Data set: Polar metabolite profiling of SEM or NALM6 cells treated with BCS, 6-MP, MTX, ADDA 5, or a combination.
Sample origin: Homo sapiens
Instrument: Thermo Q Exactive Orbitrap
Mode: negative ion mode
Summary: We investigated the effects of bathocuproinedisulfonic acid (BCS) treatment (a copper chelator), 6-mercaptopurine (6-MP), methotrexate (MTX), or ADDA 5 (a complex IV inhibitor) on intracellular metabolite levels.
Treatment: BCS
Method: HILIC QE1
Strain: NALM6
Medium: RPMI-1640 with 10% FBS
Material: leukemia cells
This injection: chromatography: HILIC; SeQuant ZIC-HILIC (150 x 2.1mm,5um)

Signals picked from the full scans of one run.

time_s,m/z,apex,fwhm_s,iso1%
412,279.053,1.0e8,5,8
412,306.052,3.5e7,5,-
412,337.059,3.2e7,4,11
412,309.064,3.1e7,5,11
412,278.057,2.6e7,5,-
412,365.993,1.8e7,6,13
412,336.063,7.6e6,4,-
412,308.067,7.4e6,5,-
412,263.058,7.1e6,5,9
413,197.987,1.2e8,8,7
415,245.972,2.0e7,3,7
421,135.030,4.3e8,8,5
421,163.025,2.6e8,8,6
421,197.987,1.4e8,23,7
421,165.040,9.3e7,8,5
421,103.004,7.8e7,6,3
421,394.966,5.0e7,3,14
421,307.048,4.6e7,4,9
421,153.997,3.8e7,10,7
421,335.043,3.5e7,4,11
421,279.053,3.5e7,3,-
421,257.982,2.6e7,3,13
421,365.993,1.4e7,3,15
421,173.009,1.2e7,8,5
421,306.052,1.1e7,4,-
421,309.064,8.7e6,4,-
421,334.047,8.6e6,4,-
421,337.059,8.6e6,3,-
421,306.986,8.3e6,4,-
421,201.052,8.2e6,8,-
421,278.057,8.2e6,4,-
421,190.036,6.5e6,8,5
421,250.985,5.7e6,6,-
421,130.015,5.3e6,8,-
423,129.020,1.5e7,10,-
423,191.020,1.3e7,6,6
423,147.030,1.2e7,10,6
423,94.981,1.0e7,8,-
423,133.014,6.8e6,10,5
423,144.007,6.6e6,6,7
424,341.975,1.8e7,3,-
424,309.047,1.0e7,3,13
431,394.966,8.0e7,3,14
431,335.043,4.1e7,3,10
431,257.982,3.2e7,4,12
431,307.048,2.3e7,3,11
431,306.986,1.5e7,3,12
431,245.972,1.2e7,3,4
431,365.993,1.2e7,5,-
431,279.053,1.2e7,3,9
431,334.047,9.7e6,4,-
431,306.052,5.8e6,4,-
431,351.038,5.4e6,4,8
431,363.038,5.3e6,4,12
432,145.014,1.0e9,6,6
432,87.009,1.1e7,13,-
432,105.019,9.2e6,29,-
432,99.009,5.3e6,29,-
434,335.043,2.4e7,3,10
434,165.041,1.7e7,8,-
434,291.036,1.7e7,3,12
434,341.975,1.4e7,3,13
434,309.047,7.7e6,3,16
434,363.038,6.0e6,3,-
434,334.047,5.8e6,3,-
436,145.008,8.3e6,18,-
437,160.992,6.0e6,27,-
439,145.014,1.1e9,11,-
439,394.966,8.0e7,4,14
439,257.982,1.7e7,3,13
439,306.986,6.6e6,10,13
440,291.036,1.7e7,6,9
444,306.986,9.3e6,3,14
444,391.033,8.0e6,3,15
444,363.038,7.8e6,3,15
444,335.043,7.8e6,3,10
444,345.028,6.3e6,3,12
444,365.993,6.3e6,3,-
444,245.972,6.2e6,3,-
445,144.007,2.1e7,10,-
447,245.972,5.6e6,3,7
449,145.014,1.9e9,6,6
449,115.004,4.8e7,24,5
449,291.036,4.3e7,4,11
449,191.020,3.0e7,6,8
449,180.991,2.4e7,6,6
449,142.999,1.9e7,27,7
449,87.009,1.2e7,11,-
449,337.042,1.1e7,4,13
450,145.020,1.2e7,11,-
452,391.033,8.6e6,3,15
452,245.972,7.6e6,3,6
455,145.014,8.7e8,5,6
455,129.020,2.5e7,18,5
455,291.036,1.4e7,3,12
455,337.042,6.8e6,3,12
455,226.997,5.9e6,3,8
460,165.041,1.6e8,19,6
461,394.966,3.8e7,4,17
461,96.970,8.2e6,6,-
465,339.075,3.0e7,5,11
465,365.054,1.2e7,3,13
465,371.020,7.7e6,3,14
465,306.986,7.4e6,3,11
465,338.079,7.2e6,7,-
465,242.080,5.9e6,4,-
468,365.054,8.8e6,8,-
468,226.997,7.5e6,6,-
468,371.020,7.5e6,8,-
468,265.057,5.9e6,8,12
470,135.030,1.3e7,13,-
470,87.009,1.1e7,6,-
470,161.009,8.8e6,6,-
470,96.970,8.0e6,5,-
470,105.019,6.4e6,16,-
473,394.966,6.4e7,5,15
473,306.986,1.4e7,3,13
473,257.982,1.3e7,4,-
473,169.014,8.6e6,11,8
473,151.004,7.4e6,6,-
473,168.013,7.2e6,10,-
479,394.966,6.0e7,6,15
479,306.986,9.4e6,6,-
479,128.035,8.8e6,19,-
479,101.025,7.6e6,8,-
481,145.062,6.2e7,10,-
481,257.982,2.3e7,4,13
481,129.019,1.8e7,11,-
482,124.007,8.1e7,13,3
482,191.020,4.0e7,11,7
482,101.025,9.5e6,8,-
482,375.038,6.1e6,7,15
484,367.052,2.3e7,11,15
484,87.009,1.7e7,10,-
484,300.040,1.5e7,10,9
484,135.030,1.2e7,11,-
487,175.017,2.8e7,10,-
487,145.062,2.1e7,6,-
487,175.014,9.1e6,14,-
489,175.025,4.1e9,10,7
489,115.004,1.2e8,21,4
489,127.004,1.2e7,16,5
489,113.025,9.8e6,13,-
490,174.017,9.1e7,14,-
490,175.017,2.3e7,19,-
490,359.043,2.1e7,6,13
490,373.039,1.8e7,6,-
490,358.047,5.8e6,6,-
490,174.962,5.7e6,11,-
492,351.057,7.4e7,10,13
495,142.999,1.7e7,26,-
497,351.058,7.9e7,10,13
497,87.009,2.1e7,8,-
497,173.009,8.9e6,42,-
497,112.988,7.3e6,32,-
498,213.982,1.0e7,35,-
502,175.025,3.4e9,11,-
502,261.073,5.3e6,8,10
503,175.033,1.8e7,10,-
503,175.036,5.7e6,18,-
506,94.981,8.1e6,5,-
508,99.009,7.3e6,32,7
510,129.020,4.2e7,6,-
510,111.009,7.6e6,10,-
511,146.046,3.3e8,14,5
511,138.020,1.2e7,6,-
511,534.124,5.6e6,10,17
516,128.035,7.0e7,18,5
516,394.966,4.3e7,6,15
516,102.056,2.9e7,11,4
516,367.052,2.8e7,8,14
516,147.049,1.4e7,8,-
516,375.038,1.2e7,5,11
516,277.057,1.1e7,6,11
516,309.019,1.1e7,6,10
516,257.982,9.4e6,6,13
516,306.986,8.9e6,6,12
516,175.019,6.2e6,6,-
518,191.020,5.2e7,16,7
518,129.019,4.4e7,8,5
518,138.020,2.1e7,6,6
518,135.030,1.2e7,19,-
518,94.981,1.2e7,11,-
518,101.025,1.1e7,21,-
518,111.009,8.6e6,8,-
518,214.049,8.3e6,8,5
518,182.010,7.1e6,26,10
518,105.019,6.4e6,74,-
518,169.992,5.9e6,26,-
518,96.970,5.9e6,13,-
518,99.009,5.7e6,14,-
518,182.059,5.5e6,11,-
522,138.020,1.2e7,11,-
526,257.982,9.3e6,3,13
529,123.999,6.6e6,8,6
530,153.997,1.5e8,8,6
530,304.061,9.3e7,5,10
530,197.987,8.6e7,35,8
530,503.055,8.3e7,12,19
530,339.960,1.6e7,5,-
530,431.077,9.6e6,6,18
530,435.079,9.6e6,6,17
530,307.065,9.3e6,5,7
530,506.059,8.7e6,9,16
530,475.067,6.4e6,13,19
535,75.009,3.5e7,8,3
537,171.007,2.0e8,11,3
537,75.009,3.0e7,6,3
537,363.034,2.2e7,6,11
537,343.021,2.1e7,6,6
537,87.009,1.3e7,13,-
537,135.030,9.2e6,8,-
537,111.009,9.0e6,16,-
537,89.025,5.8e6,13,-
546,391.033,4.3e7,3,13
546,164.057,2.2e7,18,-
546,145.014,2.2e7,22,-
546,390.037,1.1e7,3,-
546,85.030,9.1e6,6,-
546,339.960,9.0e6,4,12
546,75.009,8.2e6,10,-
546,381.045,5.4e6,5,10
546,426.023,5.4e6,10,11
550,111.009,4.1e7,8,-
550,383.048,1.8e7,3,16
550,99.009,1.6e7,8,-
553,127.004,1.1e7,6,-
554,117.019,3.0e7,16,4
556,277.944,2.0e7,3,7
559,115.004,1.5e7,13,-
559,146.022,9.8e6,5,14
561,147.030,2.7e8,13,6
561,129.019,2.6e8,14,6
561,191.020,2.1e8,13,7
561,111.009,5.5e7,14,7
561,209.030,4.5e7,10,7
561,165.041,3.3e7,13,6
561,101.025,2.6e7,14,4
561,145.014,2.4e7,19,6
561,383.048,2.3e7,6,12
561,401.058,2.2e7,6,13
561,99.009,2.0e7,10,5
561,419.069,1.2e7,11,14
561,135.030,9.2e6,16,-
561,83.014,8.7e6,14,4
562,409.044,5.3e7,11,13
562,391.033,5.1e7,8,13
562,427.054,1.9e7,11,13
562,127.004,1.8e7,23,6
562,408.048,1.3e7,11,-
562,390.037,1.2e7,8,-
562,173.009,1.2e7,19,6
562,368.009,6.5e6,17,14
567,75.009,1.9e7,8,2
570,163.025,3.8e7,14,5
570,105.019,2.8e7,6,-
570,207.015,2.8e7,14,7
570,407.028,1.5e7,12,-
570,135.030,9.0e6,15,-
570,425.039,8.3e6,12,-
570,347.041,6.3e6,11,12
579,423.023,2.2e7,8,13
579,245.972,1.2e7,7,7
579,426.955,9.3e6,8,14
579,422.027,5.6e6,8,-
587,105.019,1.1e7,6,-
591,105.019,3.7e7,8,3
591,393.013,1.8e7,3,11
591,96.970,1.1e7,10,-
591,377.018,8.1e6,3,13
593,133.014,5.6e7,10,4
593,179.056,4.3e7,10,6
593,175.025,1.8e7,13,-
593,135.030,9.0e6,15,-
593,115.004,8.0e6,8,5
595,363.002,1.6e7,6,-
595,319.012,1.1e7,3,11
595,349.023,7.6e6,3,11
596,257.982,5.7e6,5,11
606,393.013,7.6e6,6,12
608,94.981,1.2e7,15,-
608,111.009,5.7e6,24,-
611,145.014,6.2e6,16,-
613,135.030,4.5e8,16,5
613,423.023,1.9e8,6,13
613,422.027,4.5e7,6,-
614,207.015,8.7e7,18,7
617,505.989,1.5e7,3,12
621,94.981,1.1e7,8,-
621,163.025,8.9e6,13,5
622,263.476,7.7e6,13,23
624,426.022,5.5e6,14,12
625,368.009,5.9e6,10,14
632,145.014,7.4e6,6,-
633,175.036,4.4e7,15,5
635,132.030,3.9e7,16,4
638,394.966,1.7e7,13,-
638,145.014,1.0e7,23,-
638,105.019,8.2e6,11,-
640,129.019,1.1e7,45,-
640,94.981,8.2e6,13,-
640,118.999,7.8e6,6,-
643,335.007,1.9e7,5,9
651,118.999,1.2e7,15,3
655,425.039,7.8e6,8,13
658,427.054,6.1e6,9,13
663,165.041,5.8e7,15,5
663,175.025,7.7e6,70,-
663,304.996,5.6e6,5,8
664,88.988,1.3e8,6,2
664,209.031,2.8e7,16,7
664,307.012,2.6e7,5,9
664,220.940,2.0e7,4,4
664,94.981,8.7e6,36,-
664,298.917,8.3e6,4,-
664,148.955,8.1e6,13,-
664,306.016,6.2e6,5,-
668,88.988,1.0e8,6,-
672,88.988,1.1e8,8,-
672,220.940,1.3e7,3,4
672,204.999,7.2e6,18,6
676,220.940,6.8e6,3,3
681,129.020,5.5e6,20,-
684,88.988,2.4e7,5,-
689,88.988,1.5e7,10,-
690,154.015,2.3e7,18,7
690,198.004,1.3e7,44,8
700,191.020,7.3e6,11,7
702,135.030,5.9e6,24,-
707,338.989,7.8e6,12,7
708,94.981,9.9e6,18,-
708,129.019,5.9e6,13,-
708,88.988,5.8e6,16,-
711,106.996,3.8e7,10,-
716,153.997,2.0e8,18,7
716,197.987,1.8e8,18,7
716,123.999,3.2e7,16,6
716,394.966,1.6e7,8,-
716,213.982,1.4e7,11,7
729,116.983,7.9e6,5,-
742,116.983,2.6e7,20,3
742,94.981,5.6e6,152,-
762,189.004,6.0e6,15,6
775,198.004,2.3e7,72,8
775,154.015,9.0e6,85,-
908,213.982,7.1e6,20,8
914,410.961,3.4e7,12,16
954,94.981,5.4e6,23,-
972,94.981,6.4e6,7,-
983,394.966,1.1e7,13,14
983,198.005,8.4e6,18,7
983,94.981,7.0e6,7,-
